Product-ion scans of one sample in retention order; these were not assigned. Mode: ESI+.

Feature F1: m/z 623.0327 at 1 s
mass:
125.9932 289.9437 290.9298 291.9373 331.9543 351.9590 393.9725 413.9756 415.9729 455.9850 457.9880 475.9969 477.9894 478.9897 540.0064 541.0056 558.0171 623.0328
int:
0.06 0.08 0.05 0.06 0.15 0.08 0.26 0.16 0.16 0.18 0.06 0.25 0.36 0.06 1.00 0.12 0.33 0.96

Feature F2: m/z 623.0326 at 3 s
mass:
269.9394 289.9449 331.9554 351.9572 353.9534 373.9648 393.9703 413.9774 415.9765 455.9895 457.9835 475.9937 477.9871 478.9875 540.0063 541.0100 558.0187 623.0339
int:
0.06 0.07 0.16 0.10 0.06 0.06 0.30 0.14 0.14 0.20 0.07 0.21 0.45 0.06 1.00 0.14 0.34 0.93

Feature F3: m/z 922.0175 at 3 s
mass:
644.0285 789.9644 922.0165
int:
0.04 0.05 1.00

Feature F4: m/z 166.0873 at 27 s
mass:
103.0570 104.0625 120.0828 121.0880
int:
0.78 0.11 1.00 0.07

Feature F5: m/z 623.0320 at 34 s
mass:
287.9451 289.9449 331.9509 351.9612 353.9561 393.9698 413.9762 415.9719 455.9869 457.9818 475.9935 477.9893 478.9868 540.0059 541.0111 558.0161 559.0279 623.0304
int:
0.04 0.07 0.12 0.07 0.04 0.16 0.13 0.14 0.19 0.08 0.22 0.38 0.06 1.00 0.14 0.34 0.05 0.90

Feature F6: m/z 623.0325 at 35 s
mass:
289.9444 290.9314 329.9613 331.9541 333.9471 351.9580 373.9631 393.9712 413.9758 415.9712 455.9884 457.9863 475.9892 477.9917 540.0053 541.0085 558.0198 623.0319
int:
0.07 0.06 0.06 0.15 0.06 0.07 0.07 0.24 0.14 0.18 0.19 0.07 0.23 0.39 1.00 0.11 0.34 0.86

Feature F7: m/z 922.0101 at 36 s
mass:
789.9949 922.0219
int:
0.11 1.00

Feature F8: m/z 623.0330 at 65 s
mass:
289.9394 291.9436 329.9555 331.9531 351.9606 353.9512 373.9654 393.9697 413.9765 415.9706 455.9860 457.9850 475.9931 477.9857 540.0055 541.0114 558.0162 623.0341
int:
0.07 0.05 0.05 0.15 0.08 0.05 0.05 0.26 0.18 0.15 0.23 0.07 0.22 0.37 1.00 0.13 0.30 0.90

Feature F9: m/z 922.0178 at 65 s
mass:
301.1523 621.9718 624.0289 677.9708 789.9758 922.0186
int:
0.03 0.03 0.03 0.04 0.04 1.00

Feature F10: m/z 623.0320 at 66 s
mass:
287.9499 289.9454 290.9259 329.9583 331.9497 351.9601 353.9550 393.9656 413.9736 415.9729 455.9874 457.9866 475.9948 477.9896 540.0064 541.0115 558.0195 623.0319
int:
0.05 0.07 0.06 0.05 0.12 0.10 0.06 0.26 0.16 0.16 0.20 0.07 0.24 0.40 1.00 0.08 0.34 0.98

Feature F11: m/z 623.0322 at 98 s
mass:
269.9369 287.9484 289.9407 291.9394 331.9512 351.9581 393.9686 413.9800 415.9684 455.9881 457.9807 475.9943 477.9894 478.9855 540.0074 541.0079 558.0192 623.0327
int:
0.06 0.04 0.08 0.05 0.14 0.08 0.20 0.16 0.14 0.20 0.07 0.20 0.39 0.06 1.00 0.11 0.31 0.87

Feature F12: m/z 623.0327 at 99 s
mass:
125.9940 287.9472 289.9435 291.9402 331.9525 351.9578 393.9708 413.9709 415.9733 455.9877 457.9844 475.9924 477.9914 478.9806 540.0072 541.0060 558.0169 623.0309
int:
0.05 0.06 0.08 0.05 0.12 0.09 0.21 0.14 0.15 0.21 0.05 0.21 0.36 0.05 1.00 0.11 0.31 0.83

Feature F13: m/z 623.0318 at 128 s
mass:
125.9931 287.9462 289.9434 290.9331 331.9533 349.9633 351.9565 393.9706 413.9759 415.9713 455.9859 457.9892 475.9922 477.9881 540.0045 541.0123 558.0176 623.0323
int:
0.06 0.07 0.07 0.06 0.16 0.06 0.09 0.24 0.15 0.15 0.22 0.09 0.25 0.41 1.00 0.14 0.32 0.92

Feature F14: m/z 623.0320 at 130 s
mass:
287.9476 289.9449 290.9283 331.9535 333.9538 351.9598 353.9538 393.9721 413.9768 415.9749 455.9853 457.9857 475.9951 477.9883 540.0057 541.0065 558.0159 623.0320
int:
0.06 0.08 0.06 0.12 0.05 0.09 0.07 0.22 0.14 0.14 0.19 0.10 0.23 0.38 1.00 0.14 0.37 0.84

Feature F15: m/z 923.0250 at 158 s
mass:
301.0729 302.0753 923.0133
int:
1.00 0.18 0.14

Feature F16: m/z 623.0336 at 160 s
mass:
287.9446 289.9435 331.9563 333.9516 351.9616 393.9724 413.9771 415.9685 455.9843 457.9759 475.9925 477.9877 478.9836 540.0071 541.0084 558.0146 559.0148 623.0338
int:
0.06 0.07 0.12 0.05 0.13 0.22 0.17 0.12 0.18 0.06 0.23 0.32 0.06 1.00 0.11 0.37 0.05 0.92

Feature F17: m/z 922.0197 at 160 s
mass:
226.0190 301.0715 302.0767 303.0719 922.0162
int:
0.04 1.00 0.12 0.04 0.60

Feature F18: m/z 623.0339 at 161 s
mass:
125.9942 287.9492 289.9411 331.9515 351.9596 353.9505 393.9692 395.9660 413.9758 415.9715 455.9868 457.9886 475.9937 477.9881 540.0068 541.0085 558.0159 623.0323
int:
0.07 0.07 0.08 0.14 0.07 0.06 0.30 0.06 0.18 0.15 0.30 0.06 0.28 0.44 1.00 0.15 0.39 0.99

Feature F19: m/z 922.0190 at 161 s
mass:
226.0290 300.9807 301.0710 302.0804 303.0664 529.4060 534.0348 789.9968 922.0088
int:
0.05 0.04 0.94 0.18 0.08 0.04 0.04 0.04 1.00

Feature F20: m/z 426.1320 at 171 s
mass:
136.0779 164.0720 210.0952 227.1087 228.1033 229.0990 240.0840 241.0988 242.0879 255.1141 256.0968 257.0992 266.0814 268.0859 269.0845 283.1089 284.0929 285.0975
int:
0.05 0.13 0.08 0.08 0.04 0.05 0.08 0.21 0.06 0.94 1.00 0.16 0.14 0.13 0.04 0.63 0.29 0.09

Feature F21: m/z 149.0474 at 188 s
mass:
104.9805 115.0010 133.0154 134.0531
int:
0.25 0.25 1.00 0.21

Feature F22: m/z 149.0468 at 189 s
mass:
115.0065 115.9903 132.9906 133.0159
int:
0.25 0.18 0.23 1.00

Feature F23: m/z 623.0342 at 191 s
mass:
287.9499 289.9430 329.9569 331.9529 351.9604 353.9583 393.9695 413.9781 415.9724 455.9880 457.9836 475.9924 477.9883 478.9824 540.0065 541.0087 558.0149 623.0322
int:
0.06 0.06 0.07 0.11 0.11 0.07 0.24 0.15 0.16 0.18 0.07 0.25 0.43 0.06 1.00 0.15 0.37 0.94

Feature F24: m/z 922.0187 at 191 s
mass:
237.0783 280.9769 381.0854 768.8638 789.9999 922.0140
int:
0.04 0.03 0.03 0.03 0.04 1.00

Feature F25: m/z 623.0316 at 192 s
mass:
269.9386 289.9387 331.9542 351.9576 353.9553 393.9703 395.9672 413.9754 415.9705 455.9848 457.9864 475.9915 477.9865 478.9941 540.0057 541.0109 558.0157 623.0317
int:
0.06 0.08 0.11 0.09 0.06 0.27 0.05 0.18 0.14 0.20 0.07 0.21 0.40 0.07 1.00 0.12 0.32 0.88

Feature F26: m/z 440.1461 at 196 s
mass:
210.0909 227.0817 227.1196 238.0736 240.0896 241.0946 255.1132 256.1182 266.0801 267.0829 268.0806 269.0911 283.1049 284.1049 408.1226
int:
0.04 0.04 0.10 0.04 0.10 0.11 1.00 0.12 0.16 0.05 0.15 0.06 0.89 0.13 0.06

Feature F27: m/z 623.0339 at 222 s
mass:
289.9411 290.9244 291.9400 331.9551 333.9464 351.9604 393.9689 413.9763 415.9695 455.9883 457.9815 475.9946 477.9893 478.9944 540.0056 541.0057 558.0192 623.0329
int:
0.08 0.07 0.06 0.12 0.06 0.12 0.26 0.15 0.16 0.25 0.07 0.22 0.39 0.07 1.00 0.12 0.33 0.98

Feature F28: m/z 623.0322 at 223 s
mass:
289.9426 331.9537 351.9597 353.9541 373.9642 393.9700 395.9634 413.9756 415.9706 455.9857 457.9832 475.9942 477.9892 478.9887 540.0070 541.0068 558.0171 623.0319
int:
0.06 0.11 0.08 0.05 0.06 0.23 0.05 0.16 0.16 0.20 0.07 0.25 0.36 0.07 1.00 0.14 0.37 0.87

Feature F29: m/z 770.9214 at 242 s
mass:
335.2359 336.2373 353.2326 460.2534 461.2535 462.2689 478.2601 479.2637 480.2777 496.2737 497.2722 498.2586 514.2823 515.2894 518.2590 532.2972 534.2115 536.2653
int:
0.41 0.10 0.13 0.48 0.24 0.28 0.82 0.21 0.11 1.00 0.29 0.10 0.66 0.21 0.27 0.12 0.14 0.17

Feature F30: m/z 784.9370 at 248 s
mass:
148.0079 208.0640 337.2498 338.2539 413.2635 462.2666 463.2699 464.2685 480.2767 481.2802 498.2844 502.2535 516.2993 517.2985 520.2695 538.2803 539.2850 540.2826
int:
0.06 0.17 0.18 0.06 0.08 0.91 0.30 0.09 0.16 0.05 0.19 0.08 0.32 0.09 0.21 1.00 0.30 0.08

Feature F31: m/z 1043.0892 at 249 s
mass:
462.2673 463.2683 464.2682 480.2784 481.2804 498.2872 499.2900 516.2988 517.2993 518.2996 520.2663 532.2943 538.2799 539.2835 540.2774 1031.5923 1032.6010 1033.5989
int:
0.48 0.14 0.05 0.19 0.07 0.33 0.09 0.89 0.27 0.08 0.06 0.05 1.00 0.29 0.09 0.27 0.16 0.09

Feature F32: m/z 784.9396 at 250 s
mass:
208.0650 337.2514 413.2650 431.2777 462.2654 463.2687 464.2648 480.2761 498.2889 499.2904 502.2581 516.2956 517.3006 520.2698 521.2681 538.2802 539.2837 540.2854
int:
0.19 0.24 0.07 0.06 0.93 0.29 0.09 0.19 0.22 0.07 0.09 0.31 0.10 0.22 0.07 1.00 0.38 0.12

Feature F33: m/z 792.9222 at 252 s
mass:
208.0640 337.2516 338.2555 462.2653 463.2675 464.2706 480.2762 481.2817 498.2829 499.2879 500.2121 516.2994 517.3016 518.2243 520.2662 538.2780 539.2843 560.2581
int:
0.22 0.25 0.05 1.00 0.37 0.11 0.24 0.06 0.18 0.06 0.14 0.20 0.08 0.08 0.05 0.17 0.07 0.06

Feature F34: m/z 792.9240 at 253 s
mass:
208.0647 337.2529 338.2520 462.2671 463.2672 464.2673 480.2765 481.2826 498.2875 499.2898 500.2102 516.2974 517.2972 538.2806 539.2921 560.2654
int:
0.24 0.22 0.05 1.00 0.27 0.07 0.19 0.05 0.18 0.07 0.14 0.23 0.06 0.25 0.04 0.09

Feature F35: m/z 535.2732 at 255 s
mass:
126.0235 148.0068 208.0636 337.2516 338.2557 395.2545 413.2652 431.2750 462.2658 463.2710 464.2707 484.2479 500.2143 501.2201 502.2580 518.2231 519.2307 520.2675
int:
0.09 0.33 0.60 0.59 0.17 0.09 0.26 0.17 1.00 0.37 0.10 0.32 0.29 0.09 0.29 0.25 0.08 0.15

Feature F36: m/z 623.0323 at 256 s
mass:
269.9363 289.9442 291.9414 331.9522 351.9600 373.9650 393.9685 395.9655 413.9740 415.9725 455.9872 457.9804 475.9922 477.9892 540.0048 541.0078 558.0173 623.0341
int:
0.05 0.08 0.05 0.12 0.08 0.05 0.21 0.05 0.15 0.17 0.21 0.06 0.23 0.41 1.00 0.12 0.34 0.97

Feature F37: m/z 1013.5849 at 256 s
mass:
208.0635 337.2518 338.2555 462.2657 463.2708 464.2698 480.2748 481.2768 498.2869 499.2905 516.2959 517.3015
int:
0.15 0.18 0.04 1.00 0.29 0.08 0.20 0.06 0.23 0.06 0.26 0.09

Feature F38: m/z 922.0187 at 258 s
mass:
171.1523 208.0690 337.2443 388.2780 389.2881 405.1966 462.2173 462.2664 463.2169 463.2796 464.2722 480.2789 481.2608 516.3074 657.9714 677.9944 789.9727 922.0151
int:
0.02 0.03 0.05 0.03 0.02 0.02 0.03 0.13 0.02 0.03 0.02 0.02 0.02 0.04 0.02 0.04 0.02 1.00

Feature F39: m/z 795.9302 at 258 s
mass:
208.0621 337.2505 338.2596 462.2650 463.2693 464.2661 480.2774 481.2781 498.2866 500.2164 516.2968 517.3018 518.2281 520.2662 538.2801 539.2860 560.2614 561.2557
int:
0.22 0.25 0.07 1.00 0.37 0.08 0.17 0.06 0.16 0.14 0.24 0.09 0.06 0.09 0.43 0.16 0.23 0.06

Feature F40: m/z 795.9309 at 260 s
mass:
208.0646 337.2499 338.2570 462.2664 463.2662 464.2658 480.2755 481.2789 498.2904 500.2018 516.2984 517.3014 520.2665 538.1990 538.2818 539.2830 560.2634 561.2628
int:
0.17 0.20 0.08 1.00 0.27 0.09 0.20 0.06 0.16 0.09 0.29 0.06 0.11 0.06 0.56 0.17 0.25 0.06

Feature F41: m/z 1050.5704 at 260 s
mass:
462.2650 463.2701 480.2774 481.2760 498.2857 499.2810 516.2974 517.3019 518.2983 520.2701 538.2808 539.2849 540.2820 560.2520 1031.5851 1032.5969
int:
0.36 0.10 0.21 0.07 0.23 0.06 0.67 0.19 0.08 0.10 1.00 0.25 0.07 0.04 0.08 0.06

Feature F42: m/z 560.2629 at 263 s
mass:
126.0219 131.0852 208.0683 209.0738 242.0072 251.1780 270.0448 295.2421 337.2239 337.2573 460.2479 462.2702 506.1948 506.2470 522.2050 524.2265 558.1894 560.2642
int:
0.04 0.03 0.05 0.04 0.02 0.03 0.02 0.04 0.03 0.06 0.03 0.03 0.03 0.03 0.04 0.08 0.04 1.00

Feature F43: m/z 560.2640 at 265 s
mass:
126.0229 148.0132 207.9989 208.0615 242.0104 255.2120 337.2531 452.1694 506.2375 522.2350 524.2559 526.2452 536.2291 542.2585 554.2361 557.2320 558.2141 560.2644
int:
0.03 0.04 0.03 0.05 0.05 0.03 0.04 0.02 0.03 0.03 0.04 0.03 0.03 0.03 0.03 0.02 0.03 1.00

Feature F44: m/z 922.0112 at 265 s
mass:
208.0583 302.1328 337.2104 337.2389 338.2398 353.2462 445.2534 462.2675 463.2478 464.2222 464.2773 480.2652 498.2760 504.2699 560.2466 561.2673 677.9937 922.0126
int:
0.06 0.08 0.05 0.12 0.07 0.04 0.04 0.43 0.10 0.05 0.08 0.14 0.06 0.04 0.06 0.07 0.05 1.00

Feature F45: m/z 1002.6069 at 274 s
mass:
464.2812 465.2847 466.2823 482.2914 483.2949
int:
1.00 0.32 0.09 0.14 0.05

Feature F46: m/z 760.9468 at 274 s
mass:
462.2627 464.2816 465.2846 466.2822 482.2933 483.2911 486.2630 487.2697 504.2751 505.2771 522.2858 523.2886 524.2876
int:
0.04 1.00 0.31 0.07 0.13 0.05 0.26 0.08 0.25 0.07 0.59 0.19 0.06

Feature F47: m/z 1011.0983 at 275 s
mass:
462.2683 464.2816 465.2848 466.2825 480.2740 482.2930 483.2979 484.2882 498.2846 500.3015 501.3058 504.2721 516.3012 522.2858 523.2888 524.2837 999.6070 1000.6052
int:
0.10 1.00 0.30 0.10 0.06 0.50 0.14 0.04 0.07 0.21 0.05 0.10 0.16 0.94 0.31 0.08 0.09 0.05

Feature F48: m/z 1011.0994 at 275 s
mass:
462.2667 464.2812 465.2843 466.2816 480.2795 482.2249 482.2913 483.2928 484.2908 498.2883 500.3029 504.2743 516.3010 522.2849 523.2877 524.2893 999.6074 1000.6074
int:
0.10 1.00 0.33 0.11 0.07 0.05 0.44 0.12 0.04 0.07 0.18 0.09 0.14 0.97 0.27 0.10 0.10 0.06

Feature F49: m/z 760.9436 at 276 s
mass:
462.2643 464.2818 465.2856 466.2850 482.2917 483.2968 486.2635 487.2652 504.2739 505.2762 522.2856 523.2899 524.2797
int:
0.05 1.00 0.32 0.09 0.15 0.05 0.22 0.08 0.29 0.09 0.61 0.19 0.06

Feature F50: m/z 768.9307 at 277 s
mass:
339.2679 462.2729 464.2807 465.2856 466.2816 482.2944 483.2922 486.2637 502.2298 504.2772 522.2847 523.2888
int:
0.08 0.04 1.00 0.31 0.09 0.08 0.04 0.13 0.08 0.12 0.33 0.08

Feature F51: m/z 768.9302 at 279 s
mass:
339.2680 464.2803 465.2852 466.2832 482.2864 486.2614 487.2681 502.2237 504.2714 505.2850 522.2861 523.2817 544.2700
int:
0.06 1.00 0.30 0.08 0.08 0.14 0.06 0.08 0.14 0.04 0.36 0.07 0.04

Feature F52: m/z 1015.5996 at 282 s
mass:
462.2677 463.2675 464.2819 465.2840 466.2806 480.2775 481.2792 482.2924 483.2957 498.2920 499.2879 500.3010 501.3048 516.2983 517.3024 522.2870 523.2903 524.2868
int:
0.33 0.11 1.00 0.28 0.09 0.17 0.06 0.42 0.13 0.22 0.06 0.17 0.06 0.41 0.13 0.43 0.15 0.07

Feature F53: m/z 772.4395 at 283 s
mass:
148.0072 201.1667 208.0677 339.2596 462.2668 464.2820 465.2876 466.2769 482.2913 486.2603 487.2683 502.2290 504.2752 505.2671 522.2868 523.2922 524.2887 544.2749
int:
0.04 0.05 0.06 0.05 0.09 0.96 0.29 0.13 0.08 0.37 0.10 0.08 0.28 0.07 1.00 0.31 0.10 0.09

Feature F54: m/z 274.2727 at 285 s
mass:
102.0947 105.0612 106.0848 107.0810 109.0958 127.0588 139.0750 149.1379 151.1547 195.1355 196.1374 212.2371 230.2489 231.2546 256.2607 257.2664 272.2474 274.2718
int:
0.04 0.02 0.06 0.03 0.01 0.02 0.01 0.01 0.02 0.06 0.02 0.02 0.04 0.02 0.22 0.08 0.02 1.00

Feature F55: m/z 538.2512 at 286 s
mass:
132.1037 148.0045 337.2652 395.2554 413.2630 414.2690 431.2836 484.2530 485.2668 502.2371 503.2455 504.2800 520.2164 520.2459 521.2114 521.2444 522.2144 538.2502
int:
0.03 0.29 0.03 0.04 0.08 0.03 0.03 0.09 0.03 0.13 0.04 0.03 0.12 0.19 0.03 0.07 0.03 1.00

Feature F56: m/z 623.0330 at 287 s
mass:
269.9405 289.9402 329.9546 331.9541 351.9612 393.9709 395.9637 413.9784 415.9691 455.9873 457.9792 475.9934 477.9890 478.9857 540.0063 541.0099 558.0154 623.0330
int:
0.06 0.09 0.06 0.16 0.08 0.23 0.07 0.18 0.18 0.24 0.06 0.26 0.41 0.08 1.00 0.12 0.35 0.95

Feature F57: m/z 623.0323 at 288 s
mass:
287.9489 289.9427 291.9410 329.9558 331.9551 351.9594 393.9722 395.9684 413.9760 415.9717 455.9818 457.9881 475.9934 477.9892 540.0055 541.0112 558.0167 623.0315
int:
0.07 0.09 0.08 0.06 0.13 0.10 0.27 0.06 0.16 0.18 0.21 0.07 0.22 0.40 1.00 0.12 0.35 0.92

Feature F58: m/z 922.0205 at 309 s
mass:
119.0733 454.8757 465.2873 472.3040 472.3384 473.3336 531.3511 544.2578 561.2655 613.1827 616.3184 922.0098
int:
0.05 0.05 0.05 0.06 0.06 0.16 0.04 0.07 0.10 0.05 0.08 1.00

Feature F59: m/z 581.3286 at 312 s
mass:
148.0062 155.0375 193.1271 213.1678 215.1786 254.2016 255.2081 337.2486 355.1519 355.1882 355.2597 356.2556 357.2641 373.2761 394.2355 526.2822 538.2313 538.2646
int:
0.56 0.09 0.09 0.13 0.09 0.26 0.42 0.23 0.09 0.13 1.00 0.24 0.08 0.09 0.13 0.08 0.08 0.10

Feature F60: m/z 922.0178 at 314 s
mass:
249.1143 385.2062 457.3267 470.3036 471.2953 472.3181 473.2588 473.3292 544.2312 600.2877 922.0117
int:
0.07 0.05 0.10 0.09 0.21 0.14 0.06 0.15 0.10 0.06 1.00

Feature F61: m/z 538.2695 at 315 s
mass:
148.0051 184.0740 395.2404 413.2626 414.2741 431.2828 437.3085 439.3116 440.3122 441.3316 442.3398 484.2318 484.2582 485.2604 486.2408 502.2397 502.2750 520.2114
int:
0.72 0.10 0.12 0.26 0.12 0.12 0.12 1.00 0.27 0.17 0.10 0.13 0.13 0.13 0.16 0.16 0.16 0.14

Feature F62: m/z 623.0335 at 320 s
mass:
289.9455 290.9232 291.9406 331.9543 351.9629 393.9693 395.9597 397.3042 413.9773 415.9685 455.9874 457.9882 475.9939 477.9906 540.0040 541.0112 558.0165 623.0309
int:
0.07 0.05 0.05 0.13 0.10 0.18 0.07 0.06 0.17 0.16 0.24 0.07 0.22 0.36 1.00 0.15 0.35 0.91

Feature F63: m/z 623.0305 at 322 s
mass:
269.9384 287.9502 289.9463 331.9517 351.9603 353.9583 393.9689 395.9560 413.9738 415.9700 455.9876 457.9808 475.9889 477.9855 540.0057 541.0025 558.0147 623.0314
int:
0.06 0.06 0.08 0.12 0.09 0.06 0.21 0.06 0.20 0.12 0.18 0.08 0.22 0.38 1.00 0.12 0.35 1.00

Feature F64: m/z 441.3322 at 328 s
mass:
102.0971 129.1075 157.0977 196.0949 439.3292
int:
0.86 0.81 0.83 0.99 1.00

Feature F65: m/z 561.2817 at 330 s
mass:
142.9404 148.0071 439.3015 441.3320 442.3315 459.3353 528.3087 561.2875
int:
1.00 0.08 0.04 0.13 0.04 0.05 0.08 0.18

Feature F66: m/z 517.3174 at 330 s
mass:
126.0257 143.0894 147.1169 184.0743 208.0634 213.1641 227.1465 227.1757 253.1977 255.2102 337.2498 338.2509 365.3232 383.3285 462.2728 463.2788 464.2838 465.2849
int:
0.48 0.18 0.20 0.45 1.00 0.33 0.17 0.18 0.16 0.23 0.51 0.22 0.73 0.44 0.25 0.63 0.27 0.21

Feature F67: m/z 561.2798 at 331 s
mass:
140.0709 142.9401 144.9384 148.0090 160.9510 439.3230 441.3371 442.3339 528.3123 561.2864
int:
0.12 1.00 0.09 0.05 0.08 0.05 0.10 0.05 0.05 0.25

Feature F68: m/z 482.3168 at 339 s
mass:
104.1088 107.0892 125.0052 163.1139 184.0732 185.0788 201.1614 208.0581 255.2096 299.2513 365.2995 383.3304
int:
0.18 0.05 0.07 0.05 1.00 0.06 0.06 0.05 0.04 0.06 0.04 0.09

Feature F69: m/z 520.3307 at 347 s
mass:
104.1104 124.9988 146.9832 147.1175 148.0054 161.1419 184.0763 185.0814 208.0552 250.1142 269.1909 313.2682 337.2352 395.2916
int:
0.26 0.09 0.10 0.06 0.12 0.05 1.00 0.05 0.05 0.05 0.06 0.08 0.04 0.07

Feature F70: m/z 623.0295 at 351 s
mass:
269.9373 291.9386 311.9424 331.9540 351.9556 373.9666 393.9660 413.9725 415.9691 455.9871 457.9806 475.9954 477.9903 478.9786 540.0063 541.0029 558.0181 623.0344
int:
0.06 0.07 0.06 0.11 0.09 0.07 0.24 0.16 0.15 0.22 0.11 0.26 0.43 0.06 1.00 0.16 0.41 0.97

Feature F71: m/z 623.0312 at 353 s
mass:
125.9910 287.9455 289.9460 290.9241 331.9508 351.9578 393.9686 413.9784 415.9737 455.9844 475.9902 477.9899 478.9811 540.0058 541.0065 558.0134 559.0106 623.0337
int:
0.05 0.07 0.09 0.05 0.13 0.08 0.18 0.19 0.14 0.22 0.23 0.38 0.07 1.00 0.12 0.30 0.05 0.91

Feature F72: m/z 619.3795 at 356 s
mass:
199.0198 217.0308 331.9566 351.9656 353.9557 393.9698 413.9806 415.9743 443.3443 455.9844 457.9787 461.3611 475.9882 477.9885 539.9014 540.0076 558.0167 619.3824
int:
0.28 0.12 0.12 0.12 0.10 0.23 0.21 0.17 0.26 0.21 0.10 0.12 0.25 0.42 0.08 1.00 0.34 0.27

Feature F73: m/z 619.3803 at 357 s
mass:
199.0233 289.9485 331.9561 351.9609 373.9512 393.9707 395.9630 413.9776 415.9714 443.3523 455.9894 457.9852 475.9966 477.9914 540.0070 541.0090 557.9458 558.0140
int:
0.11 0.05 0.08 0.06 0.05 0.23 0.06 0.10 0.13 0.08 0.22 0.12 0.23 0.27 1.00 0.15 0.05 0.33

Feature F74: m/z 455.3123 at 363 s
mass:
113.9834 117.0148 127.0523 155.9881 190.9598 256.2146 398.3164 453.3102 455.3084
int:
0.04 0.05 0.06 0.05 0.04 0.09 0.05 0.06 1.00

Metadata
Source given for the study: animalia
Mass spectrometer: maXis
Preparation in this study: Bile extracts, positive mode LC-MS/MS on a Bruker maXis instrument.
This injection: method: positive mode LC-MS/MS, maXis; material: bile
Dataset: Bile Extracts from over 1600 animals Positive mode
